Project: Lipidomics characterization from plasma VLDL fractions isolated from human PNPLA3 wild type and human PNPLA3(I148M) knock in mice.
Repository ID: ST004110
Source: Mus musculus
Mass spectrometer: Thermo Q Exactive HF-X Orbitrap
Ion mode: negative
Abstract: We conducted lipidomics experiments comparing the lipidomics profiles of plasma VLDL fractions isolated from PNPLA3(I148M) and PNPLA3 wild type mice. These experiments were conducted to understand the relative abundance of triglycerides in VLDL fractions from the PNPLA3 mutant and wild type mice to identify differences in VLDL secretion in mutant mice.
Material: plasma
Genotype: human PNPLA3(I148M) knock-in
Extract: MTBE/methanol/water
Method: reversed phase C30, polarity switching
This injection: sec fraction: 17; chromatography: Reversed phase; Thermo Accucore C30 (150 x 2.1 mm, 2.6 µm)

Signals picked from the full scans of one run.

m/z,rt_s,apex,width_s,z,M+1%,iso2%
225.8972,3,3.5e5,4,-,-,-
215.8683,3,2.8e5,4,-,-,-
248.8979,6,3.6e5,6,-,-,-
225.8972,16,4.1e5,7,-,-,-
215.8683,16,2.7e5,5,-,-,-
231.9316,31,1.4e6,4,-,-,-
225.8972,31,9.0e5,4,-,-,-
215.8683,31,7.7e5,5,-,-,-
207.9309,31,5.5e5,5,-,-,-
217.8654,31,4.4e5,5,-,-,-
233.9308,31,4.4e5,4,-,-,-
303.9139,31,3.4e5,5,-,-,-
207.8366,31,3.2e5,4,-,-,-
205.8393,31,3.0e5,5,-,-,-
236.9296,31,2.6e5,5,-,-,-
249.0459,32,4.7e5,53,-,-,-
248.9005,35,4.7e5,42,-,-,-
249.0497,37,3.3e5,27,-,-,-
562.8747,47,2.2e5,47,-,-,-
248.9044,52,3.8e5,33,-,-,-
350.8675,54,6.3e5,49,-,-,-
314.9094,54,3.9e5,45,-,-,-
356.9012,55,2.2e6,47,1,4,45
312.9112,55,8.1e5,47,-,-,-
560.8764,55,5.3e5,46,1,9,-
201.8018,59,1.6e7,4,-,-,-
219.8916,59,2.8e6,4,-,-,-
221.8887,59,2.6e6,4,-,-,-
200.8052,59,1.6e6,3,-,-,-
203.7989,59,1.5e6,3,-,-,-
223.8858,59,7.3e5,4,-,-,-
208.8369,59,3.5e5,4,-,-,-
205.8396,60,2.2e7,5,-,-,-
207.8365,60,2.0e7,5,-,-,-
257.8193,60,1.5e7,4,-,-,-
255.8224,60,1.3e7,4,-,-,-
209.8336,60,6.8e6,5,-,-,-
259.8161,60,5.6e6,4,-,-,-
203.8441,60,1.3e6,4,-,-,-
223.8486,60,1.2e6,4,-,-,-
261.8128,60,1.0e6,4,-,-,-
258.8190,60,9.5e5,4,-,-,-
256.8223,60,9.2e5,4,-,-,-
253.8269,60,8.1e5,4,-,-,-
299.8294,60,8.1e5,3,-,-,-
301.8263,60,7.5e5,4,-,-,-
211.8306,60,7.2e5,4,-,-,-
221.8423,60,6.8e5,4,-,-,-
343.9105,60,5.1e5,4,-,-,-
225.8456,60,5.0e5,4,-,-,-
206.8394,60,4.8e5,4,-,-,-
260.8157,60,4.0e5,4,-,-,-
222.8524,60,3.9e5,3,-,-,-
231.9175,60,2.4e5,4,-,-,-
297.8695,61,3.3e6,3,-,-,-
299.8665,61,3.1e6,4,-,-,-
215.8683,61,2.2e6,6,-,-,-
339.9164,61,1.7e6,4,1,10,97
217.8654,61,1.4e6,5,-,-,-
221.8515,61,1.2e6,4,-,-,-
219.8453,61,1.1e6,4,-,-,-
301.8634,61,1.1e6,3,-,-,-
265.8511,61,9.2e5,4,-,-,-
241.9944,61,6.2e5,6,-,-,-
267.8479,61,5.6e5,4,-,-,-
220.8553,61,3.2e5,4,-,-,-
229.9204,61,2.8e5,4,-,-,-
238.9317,61,2.8e5,4,-,-,-
225.8971,61,2.5e5,9,-,-,-
307.8983,61,2.5e5,4,-,-,-
316.9489,61,2.4e5,11,-,-,-
219.8625,61,2.3e5,4,-,-,-
349.9454,61,2.3e5,4,-,-,-
306.9195,61,2.2e5,5,-,-,-
257.9395,63,3.2e5,16,-,-,-
248.9002,64,4.8e5,13,-,-,-
244.9082,65,2.3e5,13,-,-,-
246.9058,65,2.2e5,13,-,-,-
249.0443,66,4.7e5,5,-,-,-
239.0926,69,3.0e5,11,1,14,-
279.0867,71,3.4e5,30,-,-,-
447.1351,71,2.3e5,10,1,25,-
411.1609,72,2.3e5,11,-,-,-
248.9026,73,4.6e5,11,-,-,-
305.1189,73,3.9e5,12,1,29,-
211.0973,73,3.1e5,10,1,12,-
242.1765,73,2.7e5,10,1,15,-
231.9317,74,9.4e5,4,-,-,-
273.8277,74,7.5e5,6,-,-,-
275.8246,74,7.3e5,4,-,-,-
225.8972,74,5.3e5,4,-,-,-
283.8562,74,3.9e5,4,-,-,-
255.8225,74,3.7e5,7,-,-,-
229.9204,74,3.2e5,4,-,-,-
285.8535,74,2.4e5,8,-,-,-
277.8217,74,2.3e5,9,-,-,-
249.0419,76,3.2e5,5,-,-,-
209.0946,78,7.2e5,10,-,-,-
225.0718,78,6.1e5,8,-,-,-
249.0459,78,4.8e5,28,-,-,-
448.0425,78,3.7e5,13,-,-,-
536.9753,78,3.7e5,10,1,14,62
223.7980,80,2.9e5,80,-,-,-
248.9054,80,2.3e5,9,-,-,-
309.1715,83,2.2e5,9,-,-,-
237.1262,83,7.6e5,9,1,12,-
221.8006,83,2.2e5,48,-,-,-
293.1764,85,8.0e5,10,1,20,-
239.1292,85,3.1e5,8,1,10,-
215.8683,87,4.6e5,5,-,-,-
217.8654,87,3.1e5,5,-,-,-
248.8977,88,3.6e5,14,-,-,-
348.8700,92,4.4e6,324,-,-,-
249.0505,92,2.5e5,12,-,-,-
265.1576,95,4.7e5,12,1,16,-
350.8675,99,8.5e5,299,-,-,-
346.8723,100,5.9e6,323,-,-,-
249.0421,101,3.3e5,4,-,-,-
207.8365,101,5.2e6,4,-,-,-
205.8395,101,5.2e6,4,-,-,-
215.8683,101,3.1e6,4,-,-,-
231.9316,101,2.4e6,4,-,-,-
217.8653,101,2.1e6,6,-,-,-
209.8335,101,1.7e6,6,-,-,-
225.8972,101,1.2e6,4,-,-,-
257.9393,101,6.2e5,4,-,-,-
233.9308,101,3.2e5,7,-,-,-
249.0489,112,3.9e5,5,-,-,-
249.0446,117,5.0e5,11,-,-,-
311.1691,122,3.5e5,22,1,30,-
248.9538,133,2.3e5,6,-,-,-
358.8993,149,1.4e6,299,1,4,-
312.9111,149,1.1e6,299,-,-,-
325.1846,150,3.0e5,24,-,-,-
249.0498,154,3.9e5,8,-,-,-
210.8839,154,3.1e5,187,-,-,-
225.8971,155,2.6e5,4,-,-,-
248.9539,162,2.6e5,30,-,-,-
249.0493,171,4.1e5,8,-,-,-
248.9020,182,5.5e5,35,-,-,-
314.9093,182,5.3e5,294,-,-,-
248.9418,185,2.2e5,10,-,-,-
249.0492,188,4.3e5,16,-,-,-
249.0426,193,4.5e5,6,-,-,-
248.8975,198,4.0e5,10,-,-,-
248.9495,199,2.1e5,16,-,-,-
248.9397,201,2.1e5,11,-,-,-
573.3911,202,3.6e6,10,1,30,6
560.8764,202,9.8e5,315,1,7,-
572.3852,202,2.2e5,10,-,-,-
249.0460,203,5.3e5,9,-,-,-
248.9538,204,2.5e5,12,-,-,-
562.8747,205,4.6e5,305,-,-,-
248.9018,207,5.6e5,28,-,-,-
356.9012,210,2.9e6,306,-,-,-
485.3387,210,1.0e6,8,1,26,-
249.0421,210,4.5e5,12,-,-,-
235.9262,212,6.3e6,4,1,3,-
231.9317,212,1.8e6,4,-,-,-
225.8972,212,6.8e5,4,-,-,-
207.9310,212,4.8e5,5,-,-,-
303.9139,212,4.1e5,4,1,14,-
215.8683,212,4.1e5,4,-,-,-
233.9309,212,4.0e5,4,-,-,-
217.8655,212,2.1e5,4,-,-,-
350.2707,219,2.4e5,9,1,23,-
249.0484,223,4.8e5,5,-,-,-
337.9064,223,4.0e5,360,-,-,-
248.9539,224,2.8e5,4,-,-,-
249.0051,226,2.5e5,50,-,-,-
248.8974,230,4.1e5,6,-,-,-
248.9000,246,5.6e5,23,-,-,-
249.0456,249,6.4e5,19,-,-,-
369.8785,256,2.3e5,285,-,-,-
248.8989,268,5.6e5,13,-,-,-
248.9400,270,2.4e5,5,-,-,-
248.9538,272,2.6e5,9,-,-,-
248.9046,281,5.2e5,7,-,-,-
248.9538,281,2.9e5,4,-,-,-
249.0030,287,2.2e5,23,-,-,-
352.2863,291,2.4e6,9,1,24,4
249.0448,294,6.1e5,40,-,-,-
248.9449,298,2.2e5,16,-,-,-
248.9006,303,6.3e5,13,-,-,-
249.0059,305,2.4e5,17,-,-,-
248.9538,308,3.1e5,19,-,-,-
249.0452,309,6.0e5,4,-,-,-
249.0025,311,2.2e5,19,-,-,-
249.0422,313,4.4e5,6,-,-,-
248.9427,326,2.6e5,21,-,-,-
235.9262,330,7.5e6,4,1,4,-
231.9317,330,1.4e6,4,-,-,-
249.0457,330,6.5e5,9,-,-,-
207.9309,330,5.6e5,4,-,-,-
233.9309,330,5.6e5,4,-,-,-
248.9538,331,3.1e5,9,-,-,-
249.0063,334,2.2e5,15,-,-,-
249.0445,338,6.2e5,13,-,-,-
248.9396,344,2.2e5,6,-,-,-
248.9018,347,6.3e5,30,-,-,-
235.9262,348,6.2e6,4,1,4,-
231.9316,348,9.6e5,4,-,-,-
233.9309,348,4.2e5,4,-,-,-
207.9309,348,4.0e5,4,-,-,-
248.9538,348,3.6e5,14,-,-,-
248.9063,352,2.5e5,5,-,-,-
249.0065,362,2.2e5,16,-,-,-
248.9538,365,3.1e5,9,-,-,-
248.9451,371,2.5e5,7,-,-,-
249.0058,372,2.5e5,10,-,-,-
231.9317,382,1.1e6,4,1,10,-
225.8972,382,4.5e5,4,-,-,-
348.8591,382,3.2e5,4,-,-,-
248.9003,384,6.4e5,19,-,-,-
606.8494,392,4.2e5,91,-,-,-
570.8909,392,3.4e5,80,1,15,-
574.8849,392,2.4e5,82,-,-,-
654.8258,393,2.9e5,94,-,-,-
249.0506,394,4.5e5,9,-,-,-
248.9538,394,4.1e5,22,-,-,-
249.0461,399,8.1e5,37,-,-,-
516.9190,403,2.5e5,95,1,20,-
622.8620,404,3.2e5,105,-,-,-
248.9050,405,5.9e5,27,-,-,-
248.9447,408,3.1e5,14,-,-,-
248.8997,410,8.0e5,10,-,-,-
249.0497,410,5.2e5,4,-,-,-
231.9316,411,1.6e6,4,-,-,-
225.8971,411,5.1e5,7,-,-,-
207.9309,411,3.3e5,8,-,-,-
233.9309,411,2.9e5,9,-,-,-
210.8839,411,2.6e5,4,-,-,-
212.8817,411,2.2e5,4,-,-,-
518.9162,416,3.2e5,106,-,-,-
248.9049,417,5.9e5,6,-,-,-
520.9124,417,2.3e5,82,-,-,-
248.8982,420,6.9e5,4,-,-,-
249.0492,423,7.0e5,13,-,-,-
618.8678,424,2.9e5,105,-,-,-
248.8962,424,4.1e5,4,-,-,-
504.9005,426,3.3e5,152,-,-,-
248.9974,426,3.2e5,169,-,-,-
747.6182,426,2.4e5,44,-,-,-
210.8838,426,2.3e5,5,-,-,-
502.9034,427,2.9e5,94,-,-,-
468.9422,427,2.2e5,88,-,-,-
584.9064,431,3.6e5,94,-,-,-
470.9393,431,2.1e5,97,-,-,-
248.8999,432,8.2e5,11,-,-,-
465.3049,432,4.5e5,6,1,35,-
249.0063,432,2.9e5,25,-,-,-
552.8775,432,2.5e5,89,-,-,-
506.8970,432,2.2e5,88,-,-,-
248.9051,433,5.7e5,15,-,-,-
572.8879,433,4.0e5,85,-,-,-
248.9407,433,3.7e5,85,-,-,-
620.8647,437,4.1e5,107,-,-,-
608.8465,439,2.4e5,99,-,-,-
745.6120,439,1.6e6,46,1,51,-
813.5995,439,3.1e5,44,-,-,-
656.8232,439,2.2e5,116,-,-,-
604.8519,440,3.1e5,81,-,-,-
588.9005,440,2.5e5,80,-,-,-
726.6464,440,2.4e5,43,-,-,-
586.9037,441,3.5e5,102,-,-,-
248.9539,445,3.0e5,5,-,-,-
249.0435,450,7.0e5,5,-,-,-
248.9010,453,8.6e5,11,-,-,-
725.6431,457,4.4e5,42,-,-,-
212.9107,460,2.2e5,4,-,-,-
348.8598,460,2.1e5,4,-,-,-
231.9316,461,7.5e5,5,-,-,-
207.9309,461,2.2e5,5,-,-,-
248.9000,462,7.7e5,6,-,-,-
249.0465,465,8.3e5,21,-,-,-
248.8973,466,5.9e5,5,-,-,-
249.0020,469,3.0e5,30,-,-,-
231.9317,476,9.5e5,4,-,-,-
233.9310,476,2.5e5,7,-,-,-
248.9009,484,7.9e5,14,-,-,-
231.9317,487,1.0e6,4,-,-,-
210.8838,487,3.2e5,4,-,-,-
207.9310,487,2.5e5,4,-,-,-
233.9310,487,2.3e5,4,-,-,-
212.8819,487,2.3e5,5,-,-,-
249.0464,491,7.7e5,5,-,-,-
248.9494,494,2.7e5,82,-,-,-
249.0455,507,8.2e5,16,-,-,-
248.8976,516,6.1e5,6,-,-,-
248.9410,517,3.7e5,28,-,-,-
249.0497,523,5.5e5,4,-,-,-
248.9495,524,2.5e5,57,-,-,-
249.0457,526,8.4e5,16,-,-,-
249.0422,532,6.4e5,5,-,-,-
249.0435,539,7.2e5,5,-,-,-
249.0498,547,4.5e5,10,-,-,-
248.8976,551,6.3e5,20,-,-,-
249.0462,560,8.6e5,36,-,-,-
231.9317,568,2.2e6,4,-,-,-
207.9309,568,2.9e5,4,-,-,-
212.9106,568,2.8e5,4,-,-,-
236.9297,568,2.2e5,4,-,-,-
248.8981,571,6.5e5,4,-,-,-
248.9449,572,3.1e5,110,-,-,-
249.0503,580,4.7e5,7,-,-,-
248.9539,585,3.6e5,7,-,-,-
249.0498,586,5.1e5,12,-,-,-
248.9047,589,6.3e5,6,-,-,-
248.9012,601,8.0e5,4,-,-,-
212.9107,604,2.9e5,4,-,-,-
248.9004,606,8.4e5,14,-,-,-
701.5858,612,3.3e5,36,-,-,-
249.0439,620,7.6e5,13,-,-,-
248.8958,621,2.8e5,4,-,-,-
248.9003,625,8.2e5,15,-,-,-
845.5905,629,2.5e5,11,1,41,-
233.9309,632,2.1e5,6,-,-,-
500.7855,633,2.4e5,6,-,-,-
249.0445,636,8.1e5,10,-,-,-
248.9056,640,4.3e5,6,-,-,-
248.9495,643,2.4e5,22,-,-,-
248.9539,645,3.9e5,7,-,-,-
249.0457,648,8.1e5,5,-,-,-
249.0423,655,6.2e5,11,-,-,-
248.9009,658,8.3e5,26,-,-,-
845.5904,658,2.3e5,11,1,38,-
248.9539,659,4.6e5,6,-,-,-
249.0495,662,6.5e5,10,-,-,-
231.9317,669,1.8e6,4,-,-,-
212.9107,669,4.8e5,4,-,-,-
233.9310,669,3.3e5,4,-,-,-
248.9538,678,4.5e5,15,-,-,-
249.0454,682,8.2e5,30,-,-,-
248.9010,689,7.8e5,21,-,-,-
249.0062,694,3.5e5,277,-,-,-
248.9539,701,5.0e5,8,-,-,-
249.0451,703,8.3e5,21,-,-,-
248.9408,703,3.4e5,174,-,-,-
249.0020,703,3.4e5,34,-,-,-
248.9495,704,2.3e5,16,-,-,-
248.9044,709,6.0e5,11,-,-,-
248.8979,712,6.7e5,5,-,-,-
249.0494,716,6.4e5,11,-,-,-
248.9005,719,8.4e5,14,-,-,-
719.5881,721,3.5e5,27,1,47,41
797.6046,723,1.0e6,19,-,-,-
249.0424,725,6.9e5,12,-,-,-
777.6356,727,2.5e5,27,-,-,-
747.5683,729,2.5e5,10,1,51,-
850.5626,730,1.0e6,9,1,61,14
798.6081,731,6.3e5,19,-,-,-
709.6483,732,6.3e5,22,-,-,-
262.0751,732,3.2e5,14,-,-,-
729.6171,733,3.4e6,27,1,51,13
504.9008,734,1.0e6,13,-,-,-
248.9016,734,9.0e5,36,-,-,-
552.8774,734,8.4e5,12,1,20,73
280.9400,734,8.0e5,9,-,-,-
538.8613,734,6.7e5,12,1,18,73
506.8975,734,6.3e5,13,-,-,-
482.9579,734,4.6e5,13,1,17,98
500.9067,734,4.0e5,12,-,-,-
710.6518,734,2.8e5,21,1,35,-
456.8982,734,2.8e5,13,-,-,-
506.8720,734,2.5e5,12,-,-,-
504.8756,734,2.2e5,12,-,-,-
248.9616,735,3.7e6,24,1,5,-
312.0430,735,1.1e6,16,1,7,-
502.9036,735,8.8e5,13,-,-,-
516.9191,735,8.7e5,13,-,-,-
396.8915,735,8.3e5,7,-,-,-
468.9423,735,7.0e5,13,-,-,-
384.9360,735,5.0e5,18,-,-,-
383.0802,735,4.5e5,15,-,-,-
398.8867,735,3.2e5,6,-,-,-
586.8383,735,3.2e5,13,-,-,-
456.9606,735,2.7e5,6,-,-,-
486.9523,735,2.6e5,14,-,-,-
494.8531,735,2.4e5,14,-,-,-
514.9219,736,3.2e5,12,-,-,-
588.8357,736,2.8e5,12,-,-,-
490.8588,736,2.2e5,12,-,-,-
426.9683,737,1.2e6,13,1,11,-
293.1764,737,3.8e5,15,1,30,-
466.9450,737,3.2e5,12,1,26,-
508.8944,737,2.8e5,12,-,-,-
542.8560,737,2.5e5,13,-,-,-
548.8833,737,2.5e5,13,-,-,-
550.8805,738,6.5e5,12,1,16,-
470.9393,738,6.2e5,12,1,26,52
536.8644,738,5.7e5,12,-,-,-
556.8709,738,3.2e5,12,-,-,-
522.9103,738,2.8e5,12,-,-,-
782.6400,739,5.8e6,11,1,50,12
518.9160,739,8.9e5,12,1,22,81
344.9795,739,7.4e5,25,1,12,-
850.6268,739,2.7e5,10,1,45,-
584.8414,739,2.5e5,12,-,-,-
249.0494,740,6.9e5,19,-,-,-
249.0061,740,3.7e5,9,-,-,-
